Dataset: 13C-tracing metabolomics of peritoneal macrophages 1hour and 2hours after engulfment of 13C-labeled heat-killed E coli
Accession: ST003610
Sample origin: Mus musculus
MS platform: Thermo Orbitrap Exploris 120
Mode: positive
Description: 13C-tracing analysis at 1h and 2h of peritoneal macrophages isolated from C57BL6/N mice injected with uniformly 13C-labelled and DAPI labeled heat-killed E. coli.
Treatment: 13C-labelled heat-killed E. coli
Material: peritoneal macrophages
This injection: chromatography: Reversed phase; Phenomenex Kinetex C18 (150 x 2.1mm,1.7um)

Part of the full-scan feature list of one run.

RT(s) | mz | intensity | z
140 | 86.097 | 6.1e4 | -
140 | 128.118 | 1.2e6 | -
140 | 97.076 | 9.7e5 | -
140 | 110.071 | 9.5e5 | 1
140 | 101.071 | 8.2e5 | -
140 | 111.092 | 8.0e5 | -
140 | 112.087 | 7.8e5 | -
140 | 122.071 | 4.4e5 | -
140 | 138.103 | 3.5e5 | -
140 | 99.092 | 3.4e5 | -
140 | 136.087 | 2.8e5 | -
140 | 115.050 | 2.7e5 | -
140 | 179.093 | 2.5e5 | -
140 | 98.072 | 2.1e5 | -
140 | 322.272 | 2.1e5 | -
140 | 114.103 | 2.1e5 | -
140 | 101.108 | 1.9e5 | -
140 | 154.134 | 1.8e5 | -
140 | 125.107 | 1.6e5 | -
140 | 129.066 | 1.5e5 | -
140 | 142.098 | 1.4e5 | -
140 | 115.087 | 1.4e5 | -
140 | 142.134 | 1.3e5 | -
140 | 125.071 | 1.2e5 | -
140 | 139.098 | 1.1e5 | -
140 | 96.068 | 8.2e4 | -
140 | 127.087 | 8.2e4 | -
140 | 165.077 | 6.7e4 | -
140 | 144.113 | 5.8e4 | -
140 | 609.340 | 5.5e4 | -
140 | 421.233 | 9.2e5 | 1
140 | 101.035 | 4.3e5 | -
140 | 444.309 | 2.4e5 | -
140 | 311.219 | 1.9e5 | -
140 | 475.363 | 1.7e5 | -
140 | 86.079 | 1.4e5 | -
140 | 289.237 | 1.2e5 | -
140 | 774.542 | 1.2e5 | -
140 | 145.122 | 7.9e4 | -
140 | 334.295 | 7.8e4 | -
140 | 320.256 | 3.8e5 | 1
140 | 616.463 | 1.5e5 | -
140 | 476.275 | 1.3e5 | -
140 | 368.352 | 1.1e5 | -
140 | 473.357 | 9.4e4 | -
140 | 660.490 | 7.1e4 | -
140 | 343.332 | 6.6e4 | -
140 | 383.204 | 5.7e4 | -
141 | 454.293 | 5.2e5 | 1
141 | 532.358 | 4.1e5 | -
141 | 740.644 | 2.3e5 | 1
141 | 221.154 | 1.9e5 | -
141 | 850.555 | 1.1e5 | -
141 | 824.538 | 9.8e4 | -
141 | 537.536 | 7.6e4 | -
141 | 748.577 | 6.2e4 | -
141 | 518.890 | 2.2e5 | 2
141 | 573.440 | 9.0e4 | -
141 | 361.235 | 8.7e4 | -
141 | 521.367 | 7.1e4 | -
141 | 577.392 | 7.0e4 | -
141 | 400.306 | 6.0e4 | -
141 | 541.419 | 1.7e5 | 2
141 | 356.280 | 6.7e4 | -
141 | 532.860 | 2.4e5 | 2
141 | 705.438 | 8.4e4 | 2
141 | 139.123 | 6.9e4 | -
141 | 79.029 | 6.8e4 | -
142 | 484.385 | 6.4e5 | 1
142 | 170.096 | 1.3e5 | -
142 | 405.167 | 7.6e4 | -
142 | 537.867 | 6.7e4 | -
142 | 110.522 | 1.9e5 | -
142 | 489.340 | 1.7e5 | -
142 | 683.424 | 1.4e5 | 2
142 | 482.288 | 8.2e4 | -
142 | 773.529 | 7.1e4 | -
142 | 768.492 | 7.1e4 | -
142 | 312.326 | 5.4e4 | -
142 | 440.358 | 7.0e5 | 1
142 | 279.159 | 4.9e5 | 1
142 | 750.544 | 4.0e5 | -
142 | 445.314 | 3.3e5 | 1
142 | 149.023 | 1.9e5 | -
142 | 558.319 | 1.2e5 | 1
142 | 166.134 | 1.1e5 | -
142 | 737.634 | 1.1e5 | -
142 | 664.391 | 9.1e4 | -
142 | 183.160 | 7.8e4 | -
142 | 280.263 | 7.8e4 | -
142 | 205.086 | 6.8e4 | -
142 | 796.077 | 5.9e4 | -
142 | 850.251 | 5.4e4 | -
143 | 396.332 | 8.1e5 | 1
143 | 401.287 | 7.2e5 | 1
143 | 639.398 | 2.8e5 | 2
143 | 360.363 | 2.2e5 | 1
143 | 661.411 | 1.9e5 | 2
143 | 641.876 | 1.4e5 | 2
143 | 380.337 | 1.2e5 | -
143 | 559.518 | 1.2e5 | 1
143 | 424.363 | 7.5e4 | -
143 | 379.305 | 7.0e4 | -
143 | 834.527 | 6.3e4 | -
143 | 357.261 | 8.3e5 | 1
143 | 352.306 | 6.2e5 | 1
143 | 308.280 | 5.1e5 | 1
143 | 335.279 | 3.1e5 | -
143 | 336.311 | 1.6e5 | -
143 | 339.208 | 1.1e5 | -
143 | 313.235 | 9.5e5 | 1
143 | 291.253 | 4.2e5 | 1
143 | 510.345 | 3.9e5 | 2
143 | 617.385 | 2.1e5 | 2
143 | 496.876 | 1.6e5 | 2
143 | 619.863 | 1.3e5 | -
143 | 519.405 | 8.3e4 | -
143 | 597.849 | 2.0e5 | 2
143 | 269.209 | 9.4e4 | -
143 | 510.392 | 5.4e4 | -
144 | 573.359 | 2.8e5 | 2
144 | 595.372 | 2.4e5 | 2
144 | 480.309 | 1.9e5 | 1
144 | 456.367 | 1.0e5 | -
144 | 321.167 | 7.8e4 | -
144 | 754.574 | 6.9e4 | -
144 | 452.354 | 5.9e4 | -
144 | 478.349 | 5.3e4 | -
144 | 575.836 | 1.4e5 | 2
144 | 114.074 | 1.0e5 | -
144 | 502.291 | 6.5e4 | -
144 | 126.066 | 6.5e4 | -
144 | 117.066 | 5.5e4 | -
144 | 551.345 | 1.3e5 | 2
144 | 816.589 | 3.9e5 | 1
144 | 553.823 | 1.0e5 | 2
144 | 802.573 | 8.2e4 | -
144 | 108.056 | 7.1e4 | -
144 | 183.124 | 7.0e4 | -
144 | 144.113 | 6.7e4 | -
144 | 508.304 | 6.1e4 | -
144 | 237.182 | 5.8e4 | -
144 | 200.093 | 5.6e4 | -
144 | 127.123 | 5.5e4 | -
144 | 762.625 | 5.5e4 | -
144 | 531.810 | 5.5e4 | -
145 | 790.573 | 3.8e5 | 1
145 | 833.587 | 1.4e5 | -
145 | 283.263 | 1.0e5 | -
145 | 285.334 | 9.8e4 | -
145 | 728.521 | 7.6e4 | -
145 | 214.180 | 2.2e5 | -
145 | 772.526 | 1.2e5 | -
145 | 156.077 | 5.3e4 | -
145 | 110.071 | 9.8e5 | -
145 | 165.113 | 4.4e5 | -
145 | 181.145 | 2.0e5 | -
145 | 131.082 | 1.4e5 | -
145 | 212.165 | 7.1e4 | -
145 | 165.077 | 7.0e4 | -
145 | 139.123 | 6.4e4 | -
145 | 168.149 | 6.4e4 | -
145 | 181.108 | 6.3e4 | -
145 | 221.151 | 5.7e4 | -
145 | 219.135 | 5.7e4 | -
146 | 488.332 | 3.6e5 | 2
146 | 948.720 | 2.6e5 | 1
146 | 751.547 | 1.9e5 | -
146 | 764.632 | 7.1e4 | -
146 | 754.062 | 5.8e4 | -
146 | 284.331 | 4.5e5 | -
146 | 474.863 | 1.3e5 | -
146 | 110.522 | 1.1e5 | -
146 | 722.507 | 7.2e4 | -
146 | 717.455 | 5.9e4 | -
146 | 953.675 | 5.8e4 | -
146 | 678.479 | 9.1e4 | -
146 | 634.453 | 1.2e5 | -
147 | 460.280 | 3.1e5 | 1
147 | 425.215 | 3.6e5 | 1
147 | 590.427 | 1.5e5 | -
147 | 482.262 | 1.0e5 | -
147 | 302.215 | 8.7e4 | -
147 | 461.364 | 5.4e4 | -
147 | 909.649 | 8.8e4 | 1
147 | 112.518 | 8.6e4 | -
147 | 463.841 | 6.2e5 | 2
147 | 904.694 | 3.9e5 | 1
147 | 466.319 | 2.5e5 | 2
147 | 112.520 | 1.1e5 | -
147 | 551.356 | 5.5e4 | -
148 | 518.322 | 1.6e5 | 1
148 | 546.400 | 1.5e5 | -
148 | 507.329 | 1.0e5 | -
148 | 172.133 | 1.7e5 | -
148 | 502.374 | 1.6e5 | 1
148 | 463.303 | 1.3e5 | -
148 | 188.128 | 7.7e4 | -
148 | 385.379 | 1.5e5 | -
148 | 458.348 | 1.3e5 | -
